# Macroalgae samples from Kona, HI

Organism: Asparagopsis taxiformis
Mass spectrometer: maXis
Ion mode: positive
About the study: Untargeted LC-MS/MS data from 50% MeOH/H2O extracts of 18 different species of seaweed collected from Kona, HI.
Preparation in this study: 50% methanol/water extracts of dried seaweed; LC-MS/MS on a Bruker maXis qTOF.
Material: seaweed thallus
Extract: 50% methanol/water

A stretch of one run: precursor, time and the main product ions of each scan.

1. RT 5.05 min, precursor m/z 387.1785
# very strong (50-100%)
387.1813
# strong (15-50%)
385.1621 129.0723 155.0858
# medium (4-15%)
137.0587 371.1753 184.0723

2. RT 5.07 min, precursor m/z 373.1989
# very strong (50-100%)
373.1982
# medium (4-15%)
371.1842 355.1891 105.0717 129.1003 131.0865 107.0480

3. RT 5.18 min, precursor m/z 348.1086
# very strong (50-100%)
259.0901 231.0950 287.0844
# strong (15-50%)
260.0936 301.1012 273.1057 291.1169
# medium (4-15%)
319.1090 288.0869 232.0988 246.0846 261.0887 208.2078 228.0822 320.1136 285.1061 190.0687 214.0662

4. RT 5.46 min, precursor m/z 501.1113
# very strong (50-100%)
501.1105
# strong (15-50%)
373.1975 499.0968
# medium (4-15%)
287.1256 371.1794 374.2003 184.0740 355.1886 189.0881 275.1271 219.1011 84.0817 372.1804 129.0672 375.2104 208.1019 171.1176 247.0891

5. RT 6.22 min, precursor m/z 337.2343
# very strong (50-100%)
337.2346
# medium (4-15%)
127.0358 335.2232 131.0856 129.0709 91.0546 133.1010 117.0707 147.0793 145.0640
# weak (0-4%)
81.0699 163.0757 107.0491

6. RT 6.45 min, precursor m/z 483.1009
# very strong (50-100%)
483.1010
# strong (15-50%)
355.1886 184.0729 104.1060
# medium (4-15%)
356.1876 339.1909 287.1269 124.9990 480.3467 481.3461 243.1364 185.0790 357.1949 105.1072 191.0684 245.1126

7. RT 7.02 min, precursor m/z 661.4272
# very strong (50-100%)
355.1888 661.4255 373.1981
# strong (15-50%)
643.4197 311.2207 356.1902 257.1131 644.4226 293.2086 374.2003 371.1819 659.4173
# medium (4-15%)
658.8635 184.0741 275.1253 477.3176 659.3740 375.2131

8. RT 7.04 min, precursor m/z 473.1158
# very strong (50-100%)
303.1557
# strong (15-50%)
189.0892 275.1631 318.2162 473.1108 304.1607 289.1439 161.0563
# medium (4-15%)
331.1842 236.1502 276.1633 345.2058 317.1737 305.2088 180.1097 346.2123 217.1179 456.3582

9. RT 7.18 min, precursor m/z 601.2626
# very strong (50-100%)
601.2624
# medium (4-15%)
270.9861 345.0234
# weak (0-4%)
288.9960 198.9638 228.9731 346.0316

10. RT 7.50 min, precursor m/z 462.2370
# very strong (50-100%)
462.2374
# strong (15-50%)
371.1842
# medium (4-15%)
259.0567

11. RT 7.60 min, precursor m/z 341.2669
# very strong (50-100%)
341.2657
# medium (4-15%)
280.2627 298.2723 182.1544
# weak (0-4%)
109.1016 83.0845 299.2762 81.0709

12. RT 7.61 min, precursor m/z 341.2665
# very strong (50-100%)
341.2673
# medium (4-15%)
280.2617 298.2733 299.2794 182.1535 281.2682
# weak (0-4%)
154.1230 82.0734 263.2412

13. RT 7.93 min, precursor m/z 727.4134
# very strong (50-100%)
727.4139
# strong (15-50%)
541.2882
# medium (4-15%)
357.1657 543.2906 542.2936 238.0857 184.0719
# weak (0-4%)
442.2181

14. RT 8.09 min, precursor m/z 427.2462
# very strong (50-100%)
427.2456
# strong (15-50%)
315.1187 167.1034 301.1405 189.0154
# medium (4-15%)
184.8848 302.1378 316.1204

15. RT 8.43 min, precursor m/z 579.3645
# very strong (50-100%)
579.3626
# medium (4-15%)
184.8900 543.3897
# weak (0-4%)
90.9751 200.9525

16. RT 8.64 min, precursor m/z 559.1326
# very strong (50-100%)
559.1302
# weak (0-4%)
184.8882 346.7891 377.2032 357.0634 301.0619 285.0056

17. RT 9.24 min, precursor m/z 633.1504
# very strong (50-100%)
633.1489
# weak (0-4%)
357.0686

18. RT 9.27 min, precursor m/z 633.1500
# very strong (50-100%)
633.1480
# weak (0-4%)
184.8889 145.0473 357.0751

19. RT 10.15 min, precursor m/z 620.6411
# very strong (50-100%)
540.0062
# strong (15-50%)
477.9888 558.0153 475.9919 393.9710
# medium (4-15%)
455.9852 415.9713 284.8116 541.0098 413.9748 331.9521 351.9614 289.9476 395.9654 457.9869 353.9539 287.9492 184.8873

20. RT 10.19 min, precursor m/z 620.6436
# very strong (50-100%)
540.0056
# strong (15-50%)
477.9905 558.0164 475.9921 393.9699 455.9882 415.9724
# medium (4-15%)
331.9543 541.0066 413.9778 351.9595 353.9567 284.8138 290.9268 457.9813 329.9549 289.9466 373.9659

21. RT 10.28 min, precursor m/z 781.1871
# very strong (50-100%)
781.1876
# medium (4-15%)
284.8147
# weak (0-4%)
226.9524 216.9228 357.0706 342.7740 299.0610 400.7256 446.7081 352.8032 80.9468 347.0920 355.0702 356.0693

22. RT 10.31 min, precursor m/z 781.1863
# very strong (50-100%)
781.1852
# medium (4-15%)
284.8150 342.7697 216.9223 347.0891 107.9668
# weak (0-4%)
218.9239 344.7729 206.8958 356.0732

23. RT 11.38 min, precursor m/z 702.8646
# very strong (50-100%)
226.9507
# strong (15-50%)
158.9643 362.9274
# medium (4-15%)
90.9761 294.9379 430.9148 227.9545
# weak (0-4%)
200.9524

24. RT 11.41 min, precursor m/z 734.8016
# very strong (50-100%)
226.9512
# strong (15-50%)
158.9645
# medium (4-15%)
362.9253 90.9765 294.9355 691.5062
# weak (0-4%)
673.5026 430.9140 227.9545 324.8978

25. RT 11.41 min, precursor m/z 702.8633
# very strong (50-100%)
226.9509
# strong (15-50%)
158.9632
# medium (4-15%)
362.9277 430.9119 294.9396 90.9771
# weak (0-4%)
227.9557 200.9523

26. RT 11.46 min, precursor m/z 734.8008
# very strong (50-100%)
226.9510
# strong (15-50%)
158.9629 362.9259
# medium (4-15%)
90.9763 227.9540 294.9391 430.9119
# weak (0-4%)
200.9504 673.5012 175.0365 228.9611

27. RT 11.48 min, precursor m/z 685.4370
# very strong (50-100%)
685.4344
# medium (4-15%)
226.9512 158.9644 90.9759
# weak (0-4%)
218.9202 216.9229

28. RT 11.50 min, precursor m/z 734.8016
# very strong (50-100%)
226.9512
# strong (15-50%)
158.9642
# medium (4-15%)
362.9251 294.9388 90.9772 430.9107 200.9544
# weak (0-4%)
227.9561 673.5071 691.5187

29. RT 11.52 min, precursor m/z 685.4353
# very strong (50-100%)
685.4360
# weak (0-4%)
158.9641 226.9532

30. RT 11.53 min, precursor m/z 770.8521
# very strong (50-100%)
226.9510
# strong (15-50%)
362.9264 158.9636
# medium (4-15%)
430.9138 294.9374 90.9766
# weak (0-4%)
498.9020 227.9572

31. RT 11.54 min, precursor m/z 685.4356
# very strong (50-100%)
685.4355
# weak (0-4%)
226.9501 158.9624

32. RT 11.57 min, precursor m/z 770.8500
# very strong (50-100%)
226.9511
# strong (15-50%)
362.9271 158.9639
# medium (4-15%)
430.9120 90.9765 294.9391 200.9502
# weak (0-4%)
227.9527 228.9552

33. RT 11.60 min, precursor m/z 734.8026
# very strong (50-100%)
226.9516
# strong (15-50%)
158.9639
# medium (4-15%)
362.9257 90.9760 430.9160 294.9377 200.9496
# weak (0-4%)
227.9520 691.5076 673.5090 498.9057 216.9227

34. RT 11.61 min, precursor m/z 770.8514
# very strong (50-100%)
226.9515
# strong (15-50%)
362.9270
# medium (4-15%)
158.9644 430.9139 227.9554 294.9390 90.9768

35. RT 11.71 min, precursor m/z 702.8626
# very strong (50-100%)
226.9513
# strong (15-50%)
158.9641
# medium (4-15%)
362.9265 90.9774 430.9129 227.9537 294.9365

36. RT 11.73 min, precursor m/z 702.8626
# very strong (50-100%)
226.9516
# strong (15-50%)
158.9636 362.9257
# medium (4-15%)
294.9396 90.9774 227.9531 430.9139
# weak (0-4%)
200.9512

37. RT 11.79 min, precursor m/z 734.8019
# very strong (50-100%)
226.9512
# strong (15-50%)
158.9638 362.9252
# medium (4-15%)
90.9766 430.9142 294.9380 227.9540
# weak (0-4%)
673.4970 200.9522

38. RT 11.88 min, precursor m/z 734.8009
# very strong (50-100%)
226.9513
# strong (15-50%)
158.9638
# medium (4-15%)
362.9277 90.9771 430.9133 227.9550
# weak (0-4%)
294.9365 691.5086 228.9567 159.9667 673.5037

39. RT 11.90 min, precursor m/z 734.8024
# very strong (50-100%)
226.9510
# strong (15-50%)
158.9648
# medium (4-15%)
362.9254 430.9120 90.9768 294.9371
# weak (0-4%)
673.5051 691.5156 227.9558 325.0260

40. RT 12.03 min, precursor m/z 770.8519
# very strong (50-100%)
226.9512
# strong (15-50%)
362.9260 158.9639
# medium (4-15%)
430.9133 294.9385 227.9554 90.9765

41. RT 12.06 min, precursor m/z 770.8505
# very strong (50-100%)
226.9514
# strong (15-50%)
362.9266 158.9644
# medium (4-15%)
430.9133 227.9552 294.9395
# weak (0-4%)
90.9772 431.9199 363.9304

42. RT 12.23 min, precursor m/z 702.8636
# very strong (50-100%)
226.9512
# strong (15-50%)
158.9637
# medium (4-15%)
362.9263 430.9140 294.9380 90.9769
# weak (0-4%)
227.9541

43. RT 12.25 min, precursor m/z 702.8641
# very strong (50-100%)
226.9516
# strong (15-50%)
158.9643
# medium (4-15%)
362.9264 90.9769 430.9141
# weak (0-4%)
294.9380 227.9547

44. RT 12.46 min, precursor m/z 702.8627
# very strong (50-100%)
226.9513
# strong (15-50%)
158.9639 362.9249
# medium (4-15%)
430.9146 90.9768 294.9391 227.9545

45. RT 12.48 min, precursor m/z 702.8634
# very strong (50-100%)
226.9511
# strong (15-50%)
158.9639 362.9256
# medium (4-15%)
430.9142 90.9771 294.9397 227.9546
